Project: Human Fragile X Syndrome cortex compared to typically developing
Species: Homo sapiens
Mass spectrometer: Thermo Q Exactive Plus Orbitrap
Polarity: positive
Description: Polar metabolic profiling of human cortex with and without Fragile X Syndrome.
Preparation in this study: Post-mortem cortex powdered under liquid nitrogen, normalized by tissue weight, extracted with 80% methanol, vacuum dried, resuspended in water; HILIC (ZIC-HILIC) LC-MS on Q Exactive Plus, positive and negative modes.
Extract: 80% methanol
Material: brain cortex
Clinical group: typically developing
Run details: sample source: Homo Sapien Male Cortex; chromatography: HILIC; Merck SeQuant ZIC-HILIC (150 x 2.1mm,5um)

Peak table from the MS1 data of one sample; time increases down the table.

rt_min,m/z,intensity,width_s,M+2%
4.94,121.078,4.6e5,17,-
4.94,120.095,2.7e5,10,-
4.94,132.052,1.9e5,11,-
4.94,148.076,1.4e5,19,-
4.94,320.096,1.4e5,14,-
4.94,166.098,1.3e5,19,-
4.94,245.077,1.2e5,16,-
4.94,166.155,9.8e4,16,-
4.94,180.102,9.7e4,9,-
4.94,112.095,9.0e4,6,-
4.94,284.961,8.8e4,13,-
4.94,365.181,8.5e4,39,-
4.96,155.047,6.0e5,220,-
4.96,250.104,3.6e5,16,-
4.96,192.086,1.3e5,20,-
4.96,91.029,1.2e5,120,-
4.96,365.206,6.2e4,6,-
4.98,246.144,5.1e5,43,-
4.98,146.081,4.0e5,24,-
4.98,95.061,3.8e5,36,-
4.98,311.179,1.3e5,22,-
4.98,111.055,8.3e4,7,-
4.98,205.064,7.9e4,7,-
4.98,217.118,7.5e4,14,-
4.98,215.102,6.6e4,16,-
4.98,286.958,6.0e4,9,-
4.98,168.069,5.8e4,17,-
5.01,182.165,3.0e5,250,-
5.01,188.176,2.4e5,51,-
5.01,213.160,1.1e5,14,-
5.01,214.099,1.1e5,27,-
5.01,214.064,8.0e4,30,-
5.03,114.055,4.7e5,33,-
5.03,132.012,1.9e5,36,-
5.03,284.196,1.2e5,22,-
5.03,206.048,1.0e5,14,-
5.05,126.066,4.8e5,13,-
5.05,201.052,2.2e5,38,-
5.05,138.054,1.9e5,9,-
5.05,112.076,1.3e5,46,-
